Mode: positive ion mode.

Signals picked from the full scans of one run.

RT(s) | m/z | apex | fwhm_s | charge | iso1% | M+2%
200 | 595.142 | 9.1e0 | 8 | - | - | -
201 | 139.995 | 6.1e0 | 4 | - | - | -
201 | 115.967 | 1.2e1 | 4 | - | - | -
202 | 190.056 | 3.8e1 | 4 | - | - | -
203 | 145.083 | 6.4e0 | 4 | - | - | -
203 | 201.013 | 2.3e1 | 10 | - | - | -
204 | 130.972 | 4.2e1 | 40 | - | - | -
204 | 128.957 | 4.0e1 | 26 | - | - | -
204 | 159.968 | 9.1e0 | 2 | - | - | -
204 | 114.966 | 9.1e0 | 5 | - | - | -
205 | 102.093 | 2.2e1 | 7 | - | - | -
205 | 184.989 | 6.1e0 | 6 | - | - | -
205 | 147.049 | 4.2e1 | 4 | - | - | -
206 | 142.973 | 9.1e0 | 6 | - | - | -
207 | 158.008 | 1.1e1 | 3 | - | - | -
207 | 140.999 | 7.1e0 | 5 | - | - | -
208 | 142.963 | 1.0e1 | 6 | - | - | -
208 | 114.974 | 7.4e0 | 4 | - | - | -
209 | 111.994 | 1.0e1 | 4 | - | - | -
210 | 583.161 | 3.4e1 | 3 | - | - | -
210 | 201.013 | 1.8e1 | 6 | - | - | -
211 | 155.004 | 4.1e1 | 21 | - | - | -
211 | 139.968 | 1.0e1 | 5 | - | - | -
211 | 112.023 | 1.2e1 | 7 | - | - | -
212 | 110.021 | 1.1e1 | 4 | - | - | -
213 | 457.112 | 3.8e1 | 3 | - | - | -
213 | 376.158 | 7.1e0 | 3 | - | - | -
213 | 127.080 | 4.4e1 | 2 | - | - | -
213 | 263.144 | 1.5e1 | 3 | - | - | -
214 | 279.145 | 3.2e1 | 3 | - | - | -
214 | 595.303 | 2.0e1 | 4 | - | - | -
214 | 120.085 | 7.1e0 | 2 | - | - | -
214 | 556.274 | 3.7e1 | 6 | - | - | -
215 | 556.106 | 3.6e1 | 7 | - | - | -
215 | 555.946 | 2.1e1 | 6 | - | - | -
215 | 201.017 | 1.7e1 | 3 | - | - | -
215 | 667.152 | 1.6e1 | 4 | - | - | -
215 | 116.074 | 6.1e0 | 6 | - | - | -
216 | 115.973 | 1.1e1 | 4 | - | - | -
216 | 338.554 | 2.9e1 | 3 | - | - | -
216 | 461.233 | 7.1e0 | 3 | - | - | -
216 | 610.603 | 6.1e0 | 2 | - | - | -
217 | 603.142 | 3.7e1 | 3 | - | - | -
217 | 1214.197 | 3.1e1 | 3 | - | - | -
217 | 667.336 | 2.3e1 | 7 | - | - | -
217 | 436.175 | 1.8e1 | 7 | - | - | -
217 | 558.950 | 1.1e1 | 6 | - | - | -
217 | 126.959 | 6.1e0 | 7 | - | - | -
218 | 142.963 | 1.2e1 | 3 | - | - | -
218 | 169.984 | 1.1e1 | 6 | - | - | -
218 | 556.764 | 9.1e0 | 4 | - | - | -
218 | 149.028 | 8.1e0 | 3 | - | - | -
219 | 558.609 | 6.1e0 | 3 | - | - | -
220 | 728.234 | 1.5e1 | 4 | - | - | -
220 | 667.914 | 7.1e0 | 5 | - | - | -
220 | 100.014 | 6.1e0 | 6 | - | - | -
221 | 191.148 | 4.0e1 | 2 | - | - | -
221 | 111.022 | 3.0e1 | 58 | - | - | -
221 | 139.993 | 7.1e0 | 4 | - | - | -
221 | 280.087 | 2.3e1 | 4 | - | - | -
221 | 143.965 | 1.8e1 | 3 | - | - | -
221 | 111.987 | 1.4e1 | 5 | - | - | -
222 | 147.047 | 4.4e1 | 4 | - | - | -
222 | 293.121 | 1.9e1 | 4 | - | - | -
222 | 139.968 | 9.1e0 | 3 | - | - | -
223 | 1173.294 | 1.0e1 | 3 | - | - | -
223 | 587.149 | 1.0e1 | 4 | 2 | 90 | -
223 | 100.513 | 1.0e1 | 5 | - | - | -
223 | 559.286 | 6.1e0 | 3 | - | - | -
224 | 813.232 | 1.1e1 | 5 | - | - | -
224 | 128.954 | 3.5e1 | 7 | - | - | -
224 | 948.635 | 1.7e1 | 4 | - | - | -
224 | 1203.326 | 1.5e1 | 4 | - | - | -
224 | 667.532 | 1.1e1 | 6 | - | - | -
225 | 182.989 | 1.9e1 | 6 | - | - | -
225 | 142.966 | 1.6e1 | 4 | - | - | -
226 | 155.002 | 3.9e1 | 4 | - | - | -
226 | 110.018 | 1.3e1 | 3 | - | - | -
226 | 102.093 | 3.1e1 | 8 | - | - | -
226 | 111.982 | 1.6e1 | 5 | - | - | -
226 | 159.102 | 6.6e0 | 5 | - | - | -
227 | 744.203 | 1.2e1 | 4 | - | - | -
227 | 207.068 | 1.1e1 | 4 | - | - | -
228 | 597.163 | 3.6e1 | 6 | 1 | 27 | -
228 | 681.076 | 3.3e1 | 3 | - | - | -
228 | 924.152 | 1.4e1 | 4 | - | - | -
228 | 680.070 | 4.4e1 | 7 | - | - | -
228 | 609.117 | 3.2e1 | 5 | - | - | -
228 | 1214.221 | 3.1e1 | 2 | 1 | 113 | -
229 | 457.119 | 6.5e0 | 4 | - | - | -
229 | 185.985 | 1.5e1 | 8 | - | - | -
230 | 201.014 | 1.5e1 | 5 | - | - | -
230 | 158.005 | 1.1e1 | 3 | - | - | -
230 | 556.275 | 1.3e1 | 3 | - | - | -
231 | 988.333 | 1.4e1 | 3 | - | - | -
231 | 389.252 | 7.1e0 | 3 | - | - | -
231 | 473.254 | 1.5e1 | 4 | - | - | -
231 | 143.959 | 9.6e0 | 4 | - | - | -
231 | 580.631 | 9.4e0 | 5 | - | - | -
231 | 925.130 | 8.1e0 | 4 | - | - | -
